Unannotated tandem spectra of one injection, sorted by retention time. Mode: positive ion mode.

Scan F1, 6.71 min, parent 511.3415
abundant (50-100%)	95.0858 / 107.0857 / 109.1013 / 119.0855 / 133.1011 / 161.1322 / 163.1478 / 165.1273 / 175.1479 / 187.1478 / 189.1635 / 201.1637 / 239.1791 / 405.3138

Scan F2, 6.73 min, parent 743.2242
abundant (50-100%)	105.0337
less abundant (15-50%)	257.0724 / 271.0879
low abundance (0-15%)	69.0340 / 95.0495 / 207.1166 / 235.1117 / 247.0883 / 249.1273 / 253.0779 / 270.0798 / 285.0677 / 285.1038 / 295.0877

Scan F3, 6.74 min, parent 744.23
abundant (50-100%)	105.0337
low abundance (0-15%)	69.0341 / 95.0495 / 106.0371 / 193.1008 / 207.1164 / 235.1112 / 247.0885 / 253.0778 / 257.0725 / 270.0796 / 271.0877 / 281.0719 / 285.1039

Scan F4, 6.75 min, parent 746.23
abundant (50-100%)	105.0339
low abundance (0-15%)	69.0341 / 95.0496 / 106.0372 / 174.1488 / 207.1167 / 235.1113 / 249.0860 / 249.1266 / 255.0752 / 259.0698 / 273.0851 / 287.1021 / 297.0852

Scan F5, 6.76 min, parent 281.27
abundant (50-100%)	67.0549 / 69.0705 / 81.0704 / 83.0861 / 95.0860 / 109.1015
less abundant (15-50%)	55.0550 / 57.0706 / 93.0704 / 97.1016 / 121.1014 / 123.1170 / 133.1013 / 245.2261

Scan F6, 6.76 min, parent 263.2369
abundant (50-100%)	67.0549 / 81.0704 / 95.0860 / 109.1015
less abundant (15-50%)	57.0706 / 79.0547 / 93.0704 / 107.0858 / 121.1015 / 123.1170 / 133.1012 / 147.1169 / 245.2263 / 263.2362

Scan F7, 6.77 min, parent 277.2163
abundant (50-100%)	79.0548 / 93.0703 / 107.0859 / 121.1013 / 135.1169
less abundant (15-50%)	67.0549 / 69.0705 / 81.0704 / 91.0546 / 95.0860 / 105.0703 / 119.0857 / 133.1013 / 149.1326

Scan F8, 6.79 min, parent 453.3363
abundant (50-100%)	105.0702 / 121.1013 / 123.1169 / 147.1168 / 149.1324 / 175.1480 / 217.1586
less abundant (15-50%)	81.0704 / 95.0860 / 107.0858 / 109.1014 / 177.1638 / 189.1637 / 199.1483

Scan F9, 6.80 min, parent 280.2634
abundant (50-100%)	67.0548 / 81.0704 / 95.0859
less abundant (15-50%)	69.0705 / 83.0859 / 97.1015 / 109.1013 / 121.1012 / 123.1169
low abundance (0-15%)	55.0549 / 57.0706 / 93.0703 / 107.0858 / 135.1168

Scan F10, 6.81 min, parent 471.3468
abundant (50-100%)	121.1014
less abundant (15-50%)	64.0224 / 81.0705 / 95.0860 / 105.0703 / 107.0857 / 109.1013 / 133.1013 / 147.1169 / 161.1323 / 163.1485 / 165.1276 / 175.1485 / 189.1641

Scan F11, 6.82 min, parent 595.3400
abundant (50-100%)	511.2717 / 529.2824
less abundant (15-50%)	63.9102 / 480.2162 / 495.2401 / 496.2470 / 531.2980
low abundance (0-15%)	494.2319 / 497.2495 / 512.2765 / 513.2531 / 513.2773 / 530.2856 / 532.2981

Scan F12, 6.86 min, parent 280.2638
abundant (50-100%)	67.0548 / 81.0704 / 95.0859 / 109.1014
less abundant (15-50%)	55.0549 / 57.0706 / 69.0705 / 83.0860 / 93.0703 / 97.1016 / 107.0858 / 121.1014 / 123.1169 / 135.1167

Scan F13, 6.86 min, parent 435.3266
abundant (50-100%)	201.1637
less abundant (15-50%)	159.1167 / 199.1481 / 213.1637
low abundance (0-15%)	107.0859 / 119.0857 / 145.1012 / 173.1326 / 175.1481 / 187.1481 / 189.1637 / 203.1796 / 241.1951 / 435.3255

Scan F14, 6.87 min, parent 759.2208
abundant (50-100%)	105.0338
less abundant (15-50%)	121.0285 / 257.0726 / 271.0875
low abundance (0-15%)	231.0573 / 235.1120 / 247.0883 / 253.0773 / 270.0805 / 275.0831 / 281.0718 / 285.0675 / 285.1037 / 295.0881

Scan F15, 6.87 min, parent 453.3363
abundant (50-100%)	187.1480 / 189.1637 / 201.1636 / 203.1794
less abundant (15-50%)	95.0859 / 107.0859 / 109.1014 / 121.1014 / 159.1167 / 161.1324 / 163.1479 / 173.1326 / 175.1481 / 215.1792

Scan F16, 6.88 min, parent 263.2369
abundant (50-100%)	67.0549 / 81.0705 / 95.0860 / 109.1016
less abundant (15-50%)	69.0706 / 83.0861 / 93.0704 / 107.0860 / 121.1015 / 123.1171 / 133.1015 / 135.1170 / 245.2264 / 263.2368

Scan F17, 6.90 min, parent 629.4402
abundant (50-100%)	317.2081 / 333.2041 / 335.2199 / 353.2296 / 629.4456
less abundant (15-50%)	195.0997 / 235.1297 / 319.2243 / 611.4274
low abundance (0-15%)	301.2126 / 315.1931 / 331.1873 / 351.2132 / 612.4276

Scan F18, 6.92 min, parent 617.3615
abundant (50-100%)	617.3611
low abundance (0-15%)	335.1621 / 336.1657

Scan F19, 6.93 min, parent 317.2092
abundant (50-100%)	56.9656 / 317.2068
less abundant (15-50%)	78.0155 / 87.0458 / 119.0863 / 130.8516 / 191.2378 / 267.9710

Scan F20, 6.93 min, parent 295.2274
abundant (50-100%)	55.0552 / 67.0551 / 69.0708 / 81.0707 / 83.0864 / 85.1021 / 93.0706 / 95.0864 / 107.0862 / 111.0811 / 165.1282
less abundant (15-50%)	57.0708 / 63.8897 / 79.0551

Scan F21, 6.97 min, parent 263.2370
abundant (50-100%)	67.0549 / 81.0704 / 95.0860 / 109.1015
less abundant (15-50%)	69.0705 / 79.0548 / 83.0860 / 93.0703 / 107.0859 / 121.1014 / 123.1170 / 133.1012 / 245.2263 / 263.2368

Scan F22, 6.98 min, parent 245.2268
abundant (50-100%)	81.0705 / 95.0861 / 121.1015 / 133.1015 / 147.1170 / 161.1326 / 245.2266
less abundant (15-50%)	67.0549 / 93.0704 / 107.0860 / 119.0859 / 135.1170 / 163.1483 / 175.1483

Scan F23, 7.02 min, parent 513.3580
abundant (50-100%)	253.1955 / 299.2009 / 513.3566
less abundant (15-50%)	89.0603 / 107.0858 / 109.1015 / 119.0859 / 121.1012 / 133.1012 / 161.1327 / 187.1481 / 189.1636 / 201.1643 / 241.1950

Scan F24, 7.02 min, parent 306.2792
abundant (50-100%)	72.0450 / 81.0705 / 95.0860
less abundant (15-50%)	67.0549 / 109.1015 / 114.0917
low abundance (0-15%)	69.0705 / 93.0704 / 121.1014 / 123.1171 / 128.1072 / 142.1227 / 156.1382 / 306.2794

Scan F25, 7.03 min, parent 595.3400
abundant (50-100%)	116.9722 / 449.2364 / 477.2394 / 480.2567 / 495.2314 / 497.2559 / 513.2470 / 515.2678
less abundant (15-50%)	433.2023 / 447.2224 / 450.2435 / 451.2520 / 479.2528 / 493.2701

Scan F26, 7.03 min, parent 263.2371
abundant (50-100%)	67.0549 / 81.0705 / 95.0861 / 109.1016
less abundant (15-50%)	57.0707 / 69.0706 / 83.0861 / 93.0704 / 107.0860 / 121.1015 / 123.1171 / 133.1015 / 245.2262 / 263.2373

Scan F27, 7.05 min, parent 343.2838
abundant (50-100%)	57.0705 / 71.0861 / 85.1016 / 95.0858
less abundant (15-50%)	67.0548 / 69.0340 / 69.0704 / 81.0703 / 83.0859 / 109.1014
low abundance (0-15%)	55.0549 / 87.0444 / 97.1014 / 123.1168

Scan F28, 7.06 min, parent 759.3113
abundant (50-100%)	265.1773
less abundant (15-50%)	63.9800 / 321.0499 / 395.0862 / 619.2642 / 637.2746
low abundance (0-15%)	105.0338 / 121.0286 / 235.0523 / 273.0677 / 303.0397 / 377.0767 / 601.2512 / 638.2798

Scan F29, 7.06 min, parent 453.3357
abundant (50-100%)	175.1482 / 189.1637
less abundant (15-50%)	95.0859 / 109.1014 / 119.0858 / 121.1015 / 135.1170 / 147.1169 / 217.1587
low abundance (0-15%)	81.0704 / 105.0704 / 107.0857 / 133.1012 / 149.1325

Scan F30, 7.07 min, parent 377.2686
abundant (50-100%)	67.0548 / 79.0548 / 81.0704 / 93.0703 / 95.0859 / 107.0858 / 121.1013 / 135.1168
less abundant (15-50%)	91.0547 / 109.1014 / 119.0857 / 131.0857 / 133.1012 / 149.1324

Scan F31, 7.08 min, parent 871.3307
abundant (50-100%)	121.0286
less abundant (15-50%)	105.0338 / 259.0519
low abundance (0-15%)	64.0935 / 81.0705 / 95.0859 / 177.1637 / 195.1740 / 231.0569 / 235.0522 / 243.0572 / 245.0362 / 271.0518 / 299.0469

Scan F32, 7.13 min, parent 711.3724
abundant (50-100%)	385.1617 / 403.1729 / 589.3344
less abundant (15-50%)	367.1511 / 525.2100 / 571.3262
low abundance (0-15%)	57.0706 / 71.0861 / 81.0704 / 85.1014 / 121.0284 / 271.1310 / 386.1618 / 590.3369

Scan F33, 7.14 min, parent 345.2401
abundant (50-100%)	345.2400
less abundant (15-50%)	63.9381 / 63.9418
low abundance (0-15%)	57.0707 / 69.0703 / 199.1120 / 223.1102 / 225.1267 / 325.9319

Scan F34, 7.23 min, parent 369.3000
abundant (50-100%)	67.0549 / 69.0341 / 69.0705 / 81.0704 / 83.0860 / 95.0860 / 97.1016 / 109.1015 / 121.1014
less abundant (15-50%)	55.0550 / 57.0706 / 87.0446 / 93.0703 / 135.1169

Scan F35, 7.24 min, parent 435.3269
abundant (50-100%)	119.0856 / 161.1323 / 171.1167 / 175.1480 / 201.1638 / 203.1793 / 213.1638 / 435.3250
less abundant (15-50%)	95.0860 / 185.1320 / 187.1480 / 199.1478 / 215.1789 / 389.3203

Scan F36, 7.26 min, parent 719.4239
abundant (50-100%)	719.4239
less abundant (15-50%)	441.2361
low abundance (0-15%)	64.0196 / 94.0269 / 163.0483 / 301.1787 / 370.1986 / 442.2393

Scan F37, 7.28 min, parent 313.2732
abundant (50-100%)	57.0705 / 71.0861
less abundant (15-50%)	57.0342 / 69.0704 / 81.0703 / 83.0859 / 85.1016 / 95.0858 / 109.1013
low abundance (0-15%)	55.0549 / 67.0548 / 89.0601 / 97.1015 / 313.2744

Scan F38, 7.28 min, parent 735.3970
abundant (50-100%)	105.0339 / 109.1005 / 271.0540
less abundant (15-50%)	254.8270

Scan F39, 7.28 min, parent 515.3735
abundant (50-100%)	189.1638 / 201.1639 / 469.3677
less abundant (15-50%)	95.0860 / 107.0860 / 119.0858 / 133.1012 / 135.1170 / 147.1169 / 187.1483 / 203.1794 / 205.1585 / 255.2108 / 373.2732

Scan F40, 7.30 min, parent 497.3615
abundant (50-100%)	497.3602
less abundant (15-50%)	107.0858 / 153.0911 / 163.1480 / 229.1951
low abundance (0-15%)	83.0861 / 95.0857 / 109.1015 / 119.0858 / 121.1013 / 135.1169 / 139.0751 / 209.1539 / 255.2102

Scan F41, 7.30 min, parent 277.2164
abundant (50-100%)	79.0548 / 93.0703 / 107.0859 / 121.1014 / 135.1169
less abundant (15-50%)	67.0549 / 69.0704 / 81.0704 / 95.0859 / 119.0858 / 133.1013 / 149.1324
low abundance (0-15%)	55.0549 / 277.2159

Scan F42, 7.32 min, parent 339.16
abundant (50-100%)	176.9854 / 191.0010
less abundant (15-50%)	144.9955 / 159.0112 / 169.0318 / 171.0114 / 172.9904 / 173.0269 / 185.0259 / 187.0060 / 189.0057 / 201.0217 / 205.0168 / 227.0373

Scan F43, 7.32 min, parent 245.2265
abundant (50-100%)	81.0704 / 95.0860 / 119.0858 / 133.1013 / 147.1168 / 161.1325 / 175.1482 / 245.2264
less abundant (15-50%)	93.0703 / 105.0702 / 107.0859 / 109.1015 / 121.1014 / 163.1481

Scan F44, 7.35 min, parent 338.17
abundant (50-100%)	174.9904 / 189.0059
less abundant (15-50%)	131.0006 / 143.0006 / 157.0163 / 165.0211 / 167.0368 / 169.0161 / 170.9956 / 171.0316 / 185.0111 / 191.0010 / 199.0268 / 203.0214

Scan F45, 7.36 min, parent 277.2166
abundant (50-100%)	79.0548 / 93.0704 / 107.0860 / 121.1015 / 135.1170
less abundant (15-50%)	55.0550 / 67.0550 / 69.0706 / 81.0705 / 91.0548 / 95.0860 / 105.0703 / 149.1325 / 277.2167

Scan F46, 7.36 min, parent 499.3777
abundant (50-100%)	467.3499 / 499.3791
less abundant (15-50%)	468.3537
low abundance (0-15%)	95.0862 / 151.0733 / 261.1824 / 329.2454 / 347.2556 / 481.3684

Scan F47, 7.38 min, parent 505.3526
abundant (50-100%)	67.0548 / 79.0546 / 81.0703 / 93.0702 / 95.0859 / 107.0857 / 119.0857 / 121.1013 / 133.1012 / 135.1168 / 145.1012 / 163.1116
less abundant (15-50%)	109.1013 / 147.1169

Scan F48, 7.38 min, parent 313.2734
abundant (50-100%)	57.0705 / 71.0861
less abundant (15-50%)	57.0342 / 69.0704 / 81.0703 / 83.0860 / 85.1016 / 95.0858 / 109.1013
low abundance (0-15%)	55.0549 / 67.0548 / 89.0601 / 97.1015 / 313.2740

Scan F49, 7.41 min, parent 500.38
abundant (50-100%)	399.2872 / 400.2910 / 467.3496
less abundant (15-50%)	64.0060 / 468.3534 / 500.3806
low abundance (0-15%)	64.0024 / 81.0708 / 193.1203 / 194.1282 / 261.1841 / 329.2444 / 347.2566 / 401.2972

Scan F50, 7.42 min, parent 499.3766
abundant (50-100%)	399.2873 / 499.3777
less abundant (15-50%)	467.3500
low abundance (0-15%)	81.0702 / 125.0580 / 194.1279 / 261.1825 / 285.3254 / 329.2439 / 400.2909 / 413.7487 / 466.7961 / 468.3560 / 481.3654

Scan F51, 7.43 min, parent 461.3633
abundant (50-100%)	57.0707 / 69.0705 / 81.0704 / 83.0860 / 95.0859 / 109.1015 / 139.0756 / 177.0910
less abundant (15-50%)	71.0862 / 97.1018 / 107.0860 / 111.1171 / 123.1170 / 137.0599

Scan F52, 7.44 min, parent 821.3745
abundant (50-100%)	105.0338
less abundant (15-50%)	197.0959 / 209.0958 / 211.0751 / 225.0909 / 237.0907
low abundance (0-15%)	201.0909 / 212.0828 / 213.0908 / 227.1064 / 229.0859 / 230.0934 / 255.1015 / 265.0858

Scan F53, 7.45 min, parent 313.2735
abundant (50-100%)	57.0706 / 71.0861
less abundant (15-50%)	57.0342 / 67.0549 / 69.0705 / 81.0704 / 83.0860 / 85.1016 / 95.0859 / 109.1013
low abundance (0-15%)	55.0549 / 90.0555 / 97.1014 / 313.2747

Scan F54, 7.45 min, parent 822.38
abundant (50-100%)	105.0338
less abundant (15-50%)	197.0959 / 225.0907
low abundance (0-15%)	95.0859 / 106.0371 / 201.0908 / 209.0960 / 211.0751 / 212.0824 / 213.0899 / 227.1065 / 229.0858 / 230.0932 / 237.0907

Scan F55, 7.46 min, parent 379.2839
abundant (50-100%)	67.0548 / 81.0703 / 95.0859
less abundant (15-50%)	69.0705 / 79.0547 / 83.0860 / 93.0702 / 107.0858 / 109.1014 / 121.1013 / 123.1169
low abundance (0-15%)	55.0549 / 119.0857 / 133.1012

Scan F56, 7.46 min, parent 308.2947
abundant (50-100%)	72.0450
less abundant (15-50%)	69.0705 / 114.0916
low abundance (0-15%)	55.0550 / 67.0548 / 81.0704 / 83.0860 / 95.0859 / 97.1015 / 109.1014 / 128.1071 / 142.1226 / 156.1384 / 308.2944

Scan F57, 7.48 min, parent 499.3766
abundant (50-100%)	331.2241 / 399.2870 / 467.3500
less abundant (15-50%)	481.3257
low abundance (0-15%)	69.0704 / 95.0857 / 147.0430 / 179.1038 / 217.0825 / 265.1729 / 305.2454 / 332.2281 / 400.2873 / 468.3506

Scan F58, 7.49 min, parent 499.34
abundant (50-100%)	499.3350
less abundant (15-50%)	467.3488
low abundance (0-15%)	95.0856 / 111.0412 / 179.1033 / 194.1261 / 217.0817 / 218.0912 / 219.0617 / 259.1291 / 331.2242 / 399.2863 / 468.3550 / 481.3249

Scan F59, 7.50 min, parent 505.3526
abundant (50-100%)	67.0549 / 81.0705 / 93.0704 / 95.0861 / 107.0859 / 121.1015 / 135.1170 / 145.1012 / 163.1119
less abundant (15-50%)	79.0548 / 91.0548 / 119.0859 / 133.1013 / 147.1173

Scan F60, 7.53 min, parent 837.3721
abundant (50-100%)	105.0341 / 121.0289
less abundant (15-50%)	197.0964 / 209.0966 / 211.0757 / 212.0834 / 225.0914 / 227.1070 / 237.0915
low abundance (0-15%)	63.9716 / 185.0961 / 213.0910 / 255.1019 / 265.0857

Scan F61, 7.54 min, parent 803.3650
abundant (50-100%)	105.0340
less abundant (15-50%)	225.0911 / 237.0912
low abundance (0-15%)	95.0497 / 95.0861 / 197.0963 / 201.0911 / 209.0963 / 211.0755 / 212.0832 / 227.1070 / 229.0860 / 253.0861 / 265.0860

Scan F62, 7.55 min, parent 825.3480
abundant (50-100%)	385.1990
less abundant (15-50%)	105.0340 / 341.1005 / 703.3107 / 825.3475
low abundance (0-15%)	313.1049 / 323.0898 / 386.2027 / 563.2595 / 581.2744 / 685.3015 / 704.3108

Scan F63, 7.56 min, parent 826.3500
abundant (50-100%)	385.1991
less abundant (15-50%)	105.0340 / 341.1001 / 386.2028 / 703.3104 / 704.3134
low abundance (0-15%)	225.0905 / 253.0842 / 323.0891 / 564.2620 / 581.2711 / 685.2999 / 686.3018 / 826.3546

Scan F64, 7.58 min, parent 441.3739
abundant (50-100%)	81.0705 / 95.0860 / 107.0859 / 109.1016 / 121.1014 / 123.1172 / 125.0963 / 135.1171
less abundant (15-50%)	69.0705 / 93.0704 / 105.0339 / 133.1015 / 147.1170 / 161.1327

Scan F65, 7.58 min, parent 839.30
abundant (50-100%)	121.0287
less abundant (15-50%)	105.0339 / 245.0361 / 259.0518
low abundance (0-15%)	81.0704 / 95.0860 / 122.0321 / 195.0804 / 208.0885 / 231.0573 / 243.0570 / 246.0432 / 271.0513 / 281.1728

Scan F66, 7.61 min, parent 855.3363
abundant (50-100%)	105.0339
less abundant (15-50%)	245.0362 / 259.0521 / 271.0519
low abundance (0-15%)	95.0860 / 177.1639 / 195.1745 / 225.0909 / 231.0572 / 243.0571 / 246.0436 / 261.0685 / 264.0545 / 299.0468

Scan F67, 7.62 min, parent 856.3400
abundant (50-100%)	105.0338
less abundant (15-50%)	245.0355
low abundance (0-15%)	95.0495 / 95.0859 / 106.0371 / 177.1636 / 195.1743 / 225.0907 / 231.0571 / 243.0568 / 246.0424 / 259.0522 / 264.0536 / 271.0517

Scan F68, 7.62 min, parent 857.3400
abundant (50-100%)	105.0337
low abundance (0-15%)	106.0371 / 195.1743 / 225.0904 / 233.0535 / 243.0569 / 245.0358 / 245.0552 / 246.0410 / 247.0317 / 248.0395 / 261.0471 / 271.0516 / 273.0487

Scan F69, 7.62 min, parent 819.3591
abundant (50-100%)	121.0286
less abundant (15-50%)	105.0338 / 197.0959 / 209.0959 / 211.0752 / 225.0908 / 237.0909
low abundance (0-15%)	201.0910 / 212.0827 / 227.1064 / 229.0858 / 253.0855 / 255.1013 / 265.0857

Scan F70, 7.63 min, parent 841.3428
abundant (50-100%)	281.1723 / 599.2829 / 721.3190
less abundant (15-50%)	105.0339 / 563.2635 / 581.2724 / 600.2875 / 703.3113 / 722.3239
low abundance (0-15%)	121.0285 / 323.0909 / 341.0995 / 569.2740 / 582.2783

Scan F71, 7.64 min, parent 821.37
abundant (50-100%)	121.0286
less abundant (15-50%)	105.0338 / 122.0319 / 209.0960 / 225.0908
low abundance (0-15%)	106.0371 / 197.0961 / 198.0994 / 210.0994 / 211.0752 / 212.0803 / 226.0943 / 237.0907 / 238.0945

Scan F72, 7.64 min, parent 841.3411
abundant (50-100%)	281.1721 / 599.2826 / 600.2855 / 721.3193 / 722.3221
less abundant (15-50%)	282.1759 / 341.0987 / 563.2639 / 581.2706 / 582.2753 / 703.3069 / 704.3145
low abundance (0-15%)	121.0286 / 323.0879

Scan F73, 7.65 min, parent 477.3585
abundant (50-100%)	81.0705 / 95.0860 / 139.0756 / 177.0911
less abundant (15-50%)	69.0705 / 105.0339 / 107.0859 / 109.1015 / 121.1015 / 123.1171 / 151.0755 / 165.0547 / 193.0857 / 459.3479

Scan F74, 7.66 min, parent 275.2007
abundant (50-100%)	105.0702 / 119.0857 / 133.1012 / 147.1167 / 275.2003
less abundant (15-50%)	67.0548 / 81.0703 / 91.0547 / 93.0702 / 95.0858 / 107.0858 / 131.0855 / 145.1012 / 159.1168

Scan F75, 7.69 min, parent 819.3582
abundant (50-100%)	121.0284
less abundant (15-50%)	105.0336 / 197.0958 / 209.0957 / 211.0750 / 225.0906 / 237.0905
low abundance (0-15%)	201.0905 / 213.0907 / 227.1062 / 229.0854 / 253.0857 / 255.1010 / 265.0860

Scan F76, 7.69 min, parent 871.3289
abundant (50-100%)	121.0284
less abundant (15-50%)	105.0337 / 231.0567 / 243.0567 / 245.0359 / 259.0514 / 271.0514
low abundance (0-15%)	195.1739 / 225.0904 / 246.0431 / 261.0673 / 264.0538 / 289.0619 / 299.0458

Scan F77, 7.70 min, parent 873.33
abundant (50-100%)	121.0285
less abundant (15-50%)	105.0337 / 247.0316
low abundance (0-15%)	122.0318 / 225.0905 / 231.0569 / 233.0533 / 245.0359 / 245.0551 / 246.0402 / 248.0389 / 261.0466 / 271.0517 / 273.0486

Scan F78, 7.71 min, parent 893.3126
abundant (50-100%)	281.1723 / 651.2548 / 773.2908
less abundant (15-50%)	393.0713 / 633.2434 / 755.2808 / 774.2949
low abundance (0-15%)	303.0384 / 375.0617 / 425.0758 / 515.1069 / 561.2212 / 652.2587 / 683.2635

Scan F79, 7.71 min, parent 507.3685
abundant (50-100%)	67.0549 / 81.0704 / 93.0704 / 95.0860 / 121.1014
less abundant (15-50%)	69.0705 / 79.0547 / 83.0862 / 97.1016 / 107.0859 / 109.1016 / 119.0859 / 135.1170 / 163.1121

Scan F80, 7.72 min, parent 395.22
abundant (50-100%)	98.0971 / 311.1179
less abundant (15-50%)	116.9725 / 158.9954 / 170.9955 / 173.0111 / 174.9904 / 177.0061 / 182.1544 / 185.0111 / 189.0060
low abundance (0-15%)	145.0162 / 181.0525 / 199.0268

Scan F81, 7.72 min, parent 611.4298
abundant (50-100%)	333.2041
less abundant (15-50%)	235.1306 / 611.4274
low abundance (0-15%)	67.0549 / 89.0603 / 93.0704 / 95.0862 / 109.1018 / 315.1936 / 317.2085 / 331.1882 / 334.2088 / 335.1605

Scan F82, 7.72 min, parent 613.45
abundant (50-100%)	335.2195 / 613.4460
less abundant (15-50%)	317.2100 / 333.2037 / 334.2062
low abundance (0-15%)	81.0706 / 89.0604 / 95.0862 / 235.1310 / 236.1337 / 255.2329 / 283.2631 / 319.2255 / 337.2358

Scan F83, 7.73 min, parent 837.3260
abundant (50-100%)	105.0339
less abundant (15-50%)	245.0366 / 259.0522
low abundance (0-15%)	81.0705 / 95.0497 / 95.0861 / 107.0859 / 177.1639 / 195.1747 / 231.0573 / 243.0573 / 246.0434 / 264.0544 / 271.0522

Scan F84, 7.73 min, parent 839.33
abundant (50-100%)	105.0339
low abundance (0-15%)	81.0705 / 95.0497 / 95.0861 / 106.0373 / 195.1748 / 233.0536 / 245.0362 / 245.0556 / 246.0402 / 247.0325 / 259.0530 / 261.0488 / 273.0494

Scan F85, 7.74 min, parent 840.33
abundant (50-100%)	105.0340
low abundance (0-15%)	95.0497 / 95.0861 / 106.0373 / 195.1745 / 233.0541 / 245.0562 / 247.0332 / 248.0385 / 261.0492 / 273.0493

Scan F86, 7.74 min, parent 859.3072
abundant (50-100%)	385.1985
less abundant (15-50%)	105.0338
low abundance (0-15%)	357.0496 / 367.1873 / 375.0620 / 386.2019 / 719.2551 / 737.2637 / 859.2982

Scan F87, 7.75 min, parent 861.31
abundant (50-100%)	385.1986
less abundant (15-50%)	105.0338 / 386.2018
low abundance (0-15%)	81.0703 / 367.1874 / 377.0593 / 387.2061 / 739.2761

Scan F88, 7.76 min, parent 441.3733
abundant (50-100%)	81.0706 / 95.0861 / 107.0861 / 109.1017 / 121.1016 / 133.1015 / 135.1172 / 147.1171 / 149.1328 / 203.1801
less abundant (15-50%)	69.0706 / 123.1171 / 161.1326 / 204.1833

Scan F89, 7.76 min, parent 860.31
abundant (50-100%)	385.1992
less abundant (15-50%)	105.0341 / 386.2022
low abundance (0-15%)	89.0603 / 367.1894 / 375.0604 / 497.0974 / 738.2705

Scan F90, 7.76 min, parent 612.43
abundant (50-100%)	333.2042
less abundant (15-50%)	235.1311 / 315.1934 / 317.2093 / 334.2069
low abundance (0-15%)	81.0705 / 89.0603 / 275.1624 / 316.1958 / 319.2245 / 335.2200 / 337.2346 / 593.4144 / 612.4332

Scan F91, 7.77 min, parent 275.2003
abundant (50-100%)	105.0701 / 119.0856 / 133.1011 / 147.1167 / 275.2001
less abundant (15-50%)	67.0548 / 81.0703 / 91.0546 / 93.0702 / 95.0858 / 107.0856 / 121.1013 / 131.0854 / 145.1011

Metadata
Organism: Euphorbiaceae
Acquired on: Q-Exactive Plus
Study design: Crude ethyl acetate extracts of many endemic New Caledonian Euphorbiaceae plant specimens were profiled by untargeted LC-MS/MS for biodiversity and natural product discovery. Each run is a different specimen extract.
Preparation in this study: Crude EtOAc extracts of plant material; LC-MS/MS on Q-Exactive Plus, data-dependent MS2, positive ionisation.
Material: plant crude extract
Method: Q-Exactive Plus, ddMS2, positive mode
Setting: New Caledonia
Extract: ethyl acetate
Dataset: New Caledonian Euphorbiaceae part2
